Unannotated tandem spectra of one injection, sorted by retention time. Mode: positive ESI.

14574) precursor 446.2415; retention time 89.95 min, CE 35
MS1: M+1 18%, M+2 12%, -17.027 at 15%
         mass    norm. int.
===========================
     339.1128            34
     345.3737            18
     355.3327            97
     357.1021            19
     373.3281            30
     389.0744            20
     401.3759            20
     423.7455            20
     429.5134           100
     431.0982            44

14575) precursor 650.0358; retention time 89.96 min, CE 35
         mass    norm. int.
===========================
     271.0268            23
     272.0678            20
     371.2904            76
     517.1536            18
     519.3849           100
     561.5624            25
     591.5791            37
     593.2878            30
     631.5701            94
     632.3386            80

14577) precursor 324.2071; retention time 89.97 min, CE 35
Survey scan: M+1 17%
         mass    norm. int.
===========================
     268.1888           100

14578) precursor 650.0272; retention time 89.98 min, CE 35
         mass    norm. int.
===========================
     311.1924            23
     371.1907            37
     411.3417            35
     475.5615            28
     487.2333            35
     519.3404            86
     533.5055            23
     575.5894            54
     613.4371            52
     631.2761           100

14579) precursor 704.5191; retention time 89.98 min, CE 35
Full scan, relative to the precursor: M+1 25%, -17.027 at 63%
         mass    norm. int.
===========================
     343.2821            14
     455.1548            14
     470.3311            11
     491.1370            27
     575.6141            27
     604.5001            12
     646.5128            22
     660.4592            56
     662.4152            16
     686.5555           100

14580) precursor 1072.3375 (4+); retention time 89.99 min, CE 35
         mass    norm. int.
===========================
     908.8070            33
     909.6691            38
    1054.1829            12
    1222.3845             9
    1235.1034           100
    1236.0717            11
    1259.5916            34
    1293.1528            38
    1301.0190            16
    1818.9503            13

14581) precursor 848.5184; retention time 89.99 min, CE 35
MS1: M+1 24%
         mass    norm. int.
===========================
     373.2062            10
     560.5353             4
     727.1890            17
     743.2844             9
     787.4224             7
     831.1622           100

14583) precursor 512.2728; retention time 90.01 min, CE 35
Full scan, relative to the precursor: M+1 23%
         mass    norm. int.
===========================
     292.8080            35
     321.0710            62
     327.3143            41
     397.1006            37
     421.3829            27
     444.2755            28
     469.2133            40
     479.0233            34
     494.3397           100
     495.1367            67

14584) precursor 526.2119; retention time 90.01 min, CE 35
         mass    norm. int.
===========================
     186.2143            11
     196.2165            11
     448.2888            17
     466.4579            13
     467.0593            13
     469.3869            11
     480.2957             9
     489.3343            16
     507.4348           100
     508.3107            52

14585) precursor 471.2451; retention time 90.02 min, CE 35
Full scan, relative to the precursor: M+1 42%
         mass    norm. int.
===========================
     176.9011            12
     217.9854            82
     341.2598            15
     369.4002            17
     383.3318            14
     429.4715            14
     430.0797           100
     439.3559            11
     447.8898            25
     453.4089            44

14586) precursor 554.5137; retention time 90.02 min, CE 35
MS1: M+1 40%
         mass    norm. int.
===========================
     519.4816            11
     536.4872            35
     537.4559           100

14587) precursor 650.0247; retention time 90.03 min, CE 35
         mass    norm. int.
===========================
     271.0974            51
     371.1827            72
     375.0617            34
     519.4658           100
     520.3854            54
     589.6210            31
     590.7954            32
     618.3046            33
     631.1230            70
     632.2182            90

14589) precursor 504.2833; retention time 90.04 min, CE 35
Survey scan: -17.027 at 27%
         mass    norm. int.
===========================
     207.1680            16
     233.1832             9
     251.2689            10
     397.1266           100
     445.1738            34
     447.2057             8
     458.2392            13
     459.3287            15
     486.4625            66
     487.2845            33

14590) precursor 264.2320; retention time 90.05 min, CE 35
         mass    norm. int.
===========================
      95.0428             5
     109.0718             6
     123.0129            21
     135.0478             6
     149.0491            51
     205.0712           100

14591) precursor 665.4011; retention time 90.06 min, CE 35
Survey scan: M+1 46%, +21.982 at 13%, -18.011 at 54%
         mass    norm. int.
===========================
     255.1775             5
     334.8852             6
     374.3022             9
     381.0552             5
     483.2858             5
     553.0084             7
     591.6055            14
     611.6310             5
     646.8757            31
     647.5508           100

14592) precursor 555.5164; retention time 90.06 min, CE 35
         mass    norm. int.
===========================
     518.4113             5
     519.5385            12
     536.5247            58
     537.5627           100

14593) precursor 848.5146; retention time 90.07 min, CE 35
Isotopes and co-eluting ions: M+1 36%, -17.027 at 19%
         mass    norm. int.
===========================
     373.2794             6
     399.0207             6
     727.1558            21
     831.2841           100

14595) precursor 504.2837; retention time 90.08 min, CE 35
         mass    norm. int.
===========================
     265.1066             5
     317.7932             7
     323.0958             9
     397.0439           100
     431.9550             5
     445.3362            19
     468.7547            17
     485.4539            11
     486.6550            45
     487.5269             6

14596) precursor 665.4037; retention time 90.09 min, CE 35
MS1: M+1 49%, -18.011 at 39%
         mass    norm. int.
===========================
     423.1859             7
     435.4509             6
     450.2833             5
     477.4081             5
     601.3212             7
     605.4993             8
     607.5696             9
     633.4585             5
     647.1954           100
     648.1606            16

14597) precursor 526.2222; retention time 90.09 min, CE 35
         mass    norm. int.
===========================
     184.0973            14
     211.2051            15
     281.0593            12
     396.2278            15
     438.5106            14
     463.2851            11
     477.2332            18
     507.4930           100
     508.4747            45
     509.3104            22

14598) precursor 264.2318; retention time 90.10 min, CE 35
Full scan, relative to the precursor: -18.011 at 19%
         mass    norm. int.
===========================
      94.9361             5
     109.0283            10
     123.0299            25
     135.1376             7
     149.1371            52
     205.1566           100

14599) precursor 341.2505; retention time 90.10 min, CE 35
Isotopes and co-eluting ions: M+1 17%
         mass    norm. int.
===========================
     149.0614             5
     163.0181             6
     177.0804             9
     191.1980             4
     217.0443             4
     245.2289             5
     305.2779             6
     323.1985           100

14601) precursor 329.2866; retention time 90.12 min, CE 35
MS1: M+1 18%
         mass    norm. int.
===========================
     174.8520             5
     199.0159             4
     252.9252            24
     255.1528             7
     293.2973             5
     297.1819            11
     311.1266           100

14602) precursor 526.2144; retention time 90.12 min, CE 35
         mass    norm. int.
===========================
     326.9188            13
     426.3459            16
     468.7675            23
     470.2648            18
     473.2160            21
     489.7255            18
     496.1031            12
     507.5463           100
     508.3576            39
     509.3351            17

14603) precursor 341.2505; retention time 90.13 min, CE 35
         mass    norm. int.
===========================
     148.9865             5
     177.0804             6
     259.0319             7
     283.1619             4
     305.2767             5
     323.2003           100

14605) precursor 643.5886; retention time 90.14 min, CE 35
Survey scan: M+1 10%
         mass    norm. int.
===========================
     351.3080            13
     429.2914            14
     545.2432            18
     551.6236            33
     607.1882            19
     608.4415            19
     610.8951            19
     615.1552            13
     625.4051           100
     626.0998            19

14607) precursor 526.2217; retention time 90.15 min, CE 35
         mass    norm. int.
===========================
     258.3042            22
     271.2040            20
     283.3387            27
     324.0685            20
     382.1488            27
     438.3742            21
     463.2836            39
     507.7554            86
     508.6156            46
     509.4086           100

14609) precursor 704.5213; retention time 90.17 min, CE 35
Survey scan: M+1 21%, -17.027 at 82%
         mass    norm. int.
===========================
     455.4670            21
     491.2955            55
     519.2272            24
     575.2211            17
     575.9482            15
     602.3780            20
     606.9367            24
     660.5771            34
     686.3251           100
     687.5975            17

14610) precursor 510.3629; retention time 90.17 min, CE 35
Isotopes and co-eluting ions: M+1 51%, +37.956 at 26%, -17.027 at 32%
         mass    norm. int.
===========================
     241.3066            33
     278.3251            49
     285.2540            42
     419.4550            39
     420.2743            60
     422.2519            65
     437.2745            41
     451.5513            34
     452.4938            33
     492.7680           100

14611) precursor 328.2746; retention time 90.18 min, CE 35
         mass    norm. int.
===========================
     228.1747             5
     250.2500             7
     269.2226             6
     292.1093             6
     297.2187             7
     310.1288           100

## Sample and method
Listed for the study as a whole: Petroselinum crispum, blank sample
MS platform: LTQ-FT (Thermo Fisher Scientific)
This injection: treatment: greenhouse grown, 34S labeled; cultivar: Paramount; tissue: shoot; organism: Petroselinum crispum
Study: LC-MS analysis of parsley
